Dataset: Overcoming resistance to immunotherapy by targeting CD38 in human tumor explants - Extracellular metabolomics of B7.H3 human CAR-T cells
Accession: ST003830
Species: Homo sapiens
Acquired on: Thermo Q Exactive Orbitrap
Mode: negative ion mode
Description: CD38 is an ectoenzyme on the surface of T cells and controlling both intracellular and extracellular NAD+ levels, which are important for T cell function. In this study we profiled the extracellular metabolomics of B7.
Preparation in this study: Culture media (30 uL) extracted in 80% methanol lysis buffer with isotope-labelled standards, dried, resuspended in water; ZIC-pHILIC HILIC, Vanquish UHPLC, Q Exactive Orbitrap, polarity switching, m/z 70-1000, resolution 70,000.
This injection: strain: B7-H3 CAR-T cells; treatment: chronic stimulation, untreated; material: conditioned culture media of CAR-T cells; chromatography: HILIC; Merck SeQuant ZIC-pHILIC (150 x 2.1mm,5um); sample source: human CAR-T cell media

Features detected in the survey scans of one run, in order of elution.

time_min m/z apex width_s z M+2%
9.49 157.123 4.6e5 91 - -
9.49 188.019 3.2e5 20 - -
9.49 294.083 3.1e5 8 - -
9.49 226.012 3.0e5 7 - -
9.49 443.077 2.9e5 11 - -
9.49 131.054 2.5e5 12 - -
9.51 373.038 1.8e6 9 - -
9.51 253.001 7.3e5 16 - -
9.51 278.051 5.5e5 11 - -
9.51 372.030 5.3e5 10 - -
9.51 355.051 3.2e5 28 - -
9.51 350.049 2.5e5 13 - -
9.51 445.090 2.5e5 7 - -
9.53 309.080 7.5e5 30 - -
9.53 323.028 7.4e5 13 - -
9.53 175.010 3.8e5 10 - -
9.53 366.067 3.6e5 17 - -
9.53 157.050 3.6e5 14 - -
9.53 175.084 3.3e5 14 - -
9.53 355.979 2.7e5 17 - -
9.53 867.360 2.7e5 17 - -
9.53 229.035 2.7e5 56 - -
9.55 356.975 7.8e5 22 - -
9.55 337.077 7.0e5 8 - -
9.55 309.046 6.9e5 18 - -
9.55 123.902 5.6e5 41 - -
9.55 577.233 3.8e5 22 3 -
9.55 393.048 3.4e5 28 - -
9.55 432.923 2.9e5 17 - -
9.58 123.056 5.0e5 70 - -
9.60 349.041 5.9e5 17 - -
9.60 866.858 4.2e5 16 - -
9.60 242.961 2.5e5 57 - -
9.62 385.062 1.1e6 10 1 -
9.62 194.045 7.6e5 12 - -
9.62 166.054 6.9e5 94 - -
9.62 453.098 3.6e5 16 - -
9.62 238.035 3.3e5 10 - -
9.64 201.099 4.4e5 13 - -
9.66 265.082 1.4e6 12 - -
9.66 866.356 5.5e5 23 - -
9.66 243.062 4.8e5 14 - -
9.68 177.040 2.7e6 10 1 -
9.68 133.014 1.8e6 22 - -
9.68 337.041 1.4e6 23 1 -
9.68 324.093 1.1e6 12 1 -
9.68 258.920 3.9e5 60 - -
9.68 258.070 2.5e5 6 - -
9.70 193.035 5.9e5 18 - -
9.70 333.027 5.6e5 18 - -
9.72 323.061 2.3e6 26 1 -
9.72 365.053 1.5e6 15 1 -
9.72 201.040 1.1e6 15 - -
9.72 383.046 1.0e6 21 1 -
9.72 171.030 9.7e5 13 - -
9.72 231.059 9.2e5 6 - -
9.72 343.030 7.2e5 17 - -
9.72 251.040 7.1e5 24 - -
9.72 141.019 6.5e5 51 - -
9.72 175.061 6.1e5 9 - -
9.72 364.057 4.7e5 13 - -
9.72 321.063 4.2e5 18 - -
9.72 232.924 4.0e5 13 - -
9.72 291.072 3.6e5 12 - -
9.72 204.051 3.4e5 13 - -
9.72 144.028 3.3e5 10 - -
9.72 442.961 2.5e5 10 - -
9.74 247.045 2.6e6 21 - -
9.74 209.030 2.2e6 15 1 -
9.74 219.050 2.0e6 12 - -
9.74 203.019 1.3e6 15 - -
9.74 190.035 8.9e5 70 - -
9.74 257.033 7.3e5 9 - -
9.74 382.100 7.0e5 8 - -
9.74 217.063 5.8e5 7 - -
9.74 153.019 5.6e5 16 - -
9.74 285.986 5.2e5 9 - -
9.74 284.098 5.2e5 7 - -
9.74 77.028 5.1e5 10 - -
9.74 314.965 4.8e5 13 - -
9.74 236.987 4.7e5 13 - -
9.74 248.041 4.2e5 10 - -
9.74 200.056 4.2e5 17 - -
9.74 117.036 3.8e5 23 - -
9.74 364.984 3.7e5 8 - -
9.74 174.012 3.7e5 9 - -
9.74 208.009 3.5e5 8 - -
9.74 389.984 3.2e5 13 - -
9.74 220.028 2.9e5 15 - -
9.74 183.030 2.9e5 15 - -
9.74 332.975 2.7e5 10 - -
9.74 295.093 2.7e5 17 - -
9.74 533.134 2.6e5 14 - -
9.74 191.010 2.5e5 16 - -
9.76 102.056 2.7e6 3 - -
9.76 246.042 1.4e6 10 - -
9.76 390.981 1.3e6 22 1 -
9.76 108.042 1.1e6 10 - -
9.76 273.070 7.4e5 7 - -
9.76 427.035 4.0e5 16 - -
9.76 245.046 3.5e5 9 - -
9.76 148.061 2.6e5 20 - -
9.78 344.976 3.8e5 17 - -
9.78 213.016 3.5e5 8 - -
9.78 126.019 2.7e5 7 - -
9.78 278.033 2.7e5 14 - -
9.78 185.009 2.6e5 20 - -
9.80 363.037 9.9e5 13 - -
9.80 304.048 9.3e5 9 - -
9.80 321.046 8.6e5 18 - -
9.80 146.017 6.2e5 22 - -
9.80 276.053 6.1e5 9 - -
9.80 409.042 5.4e5 13 - -
9.80 198.040 3.6e5 17 - -
9.80 234.061 3.6e5 15 - -
9.80 249.061 3.2e5 13 - -
9.80 405.067 2.9e5 21 - -
9.80 139.003 2.9e5 20 - -
9.82 130.087 2.7e6 70 - -
9.82 214.048 2.5e6 12 - -
9.82 391.032 1.7e6 14 1 -
9.82 305.051 1.4e6 21 - -
9.82 379.068 1.4e6 14 - -
9.82 351.104 1.2e6 16 1 -
9.82 215.019 8.2e5 17 - -
9.82 146.037 6.4e5 10 - -
9.82 360.055 5.4e5 10 - -
9.82 159.041 4.6e5 23 - -
9.82 240.062 4.4e5 10 - -
9.82 205.035 4.3e5 15 - -
9.82 390.036 3.8e5 14 - -
9.82 303.051 3.1e5 9 - -
9.82 351.037 3.1e5 16 - -
9.82 128.039 2.6e5 13 - -
9.83 146.039 2.0e6 5 - -
9.83 319.078 1.8e6 13 - -
9.83 95.980 1.2e6 99 - -
9.83 410.093 1.0e6 14 1 -
9.83 320.061 6.1e5 17 - -
9.83 232.082 5.4e5 9 - -
9.83 292.067 5.4e5 24 - -
9.83 152.002 4.5e5 9 - -
9.83 262.056 3.4e5 18 - -
9.83 320.010 3.4e5 15 - -
9.83 248.049 2.8e5 23 - -
9.83 450.947 2.7e5 25 - -
9.85 372.970 1.6e6 26 1 -
9.85 409.098 1.2e6 20 - -
9.85 276.072 6.1e5 10 - -
9.85 333.046 5.4e5 15 - -
9.85 250.019 4.9e5 13 - -
9.85 488.161 4.8e5 10 - -
9.85 371.974 3.8e5 31 - -
9.85 172.061 3.7e5 13 - -
9.85 377.072 3.6e5 18 - -
9.85 461.073 2.9e5 37 - -
9.85 298.054 2.9e5 10 - -
9.85 329.111 2.7e5 8 - -
9.85 244.046 2.7e5 20 - -
9.85 167.046 2.6e5 40 - -
9.85 346.058 2.5e5 8 - -
9.87 337.062 2.6e6 12 - -
9.87 290.051 1.3e6 10 1 -
9.87 229.082 1.2e6 12 - -
9.87 359.044 1.0e6 10 - -
9.87 391.088 8.7e5 25 1 -
9.87 134.049 8.5e5 9 - -
9.87 184.001 6.6e5 13 - -
9.87 397.079 6.3e5 6 - -
9.87 187.024 6.3e5 21 - -
9.87 107.066 6.1e5 12 - -
9.87 293.098 4.7e5 13 - -
9.87 353.036 4.6e5 14 - -
9.87 321.094 4.5e5 8 - -
9.87 244.058 4.4e5 13 - -
9.87 351.073 4.2e5 16 - -
9.87 378.073 4.1e5 10 - -
9.87 231.014 3.9e5 15 - -
9.87 204.004 3.6e5 7 - -
9.87 208.020 3.6e5 14 - -
9.87 151.056 3.6e5 8 - -
9.87 156.066 3.1e5 22 - -
9.87 240.051 2.8e5 29 - -
9.87 506.097 2.8e5 7 - -
9.87 528.079 2.8e5 6 - -
9.87 362.109 2.5e5 21 - -
9.89 331.055 6.9e5 9 - -
9.89 182.058 6.2e5 13 - -
9.89 108.045 5.5e5 63 - -
9.89 228.051 3.8e5 12 - -
9.89 202.072 3.5e5 14 - -
9.91 297.021 2.2e6 12 1 10
9.91 407.178 8.0e5 10 - -
9.91 218.066 7.0e5 15 - -
9.91 343.123 5.2e5 10 - -
9.91 146.092 4.8e5 12 - -
9.91 315.068 4.1e5 10 - -
9.91 146.025 3.9e5 10 - -
9.91 186.025 3.6e5 12 - -
9.91 247.093 3.3e5 24 - -
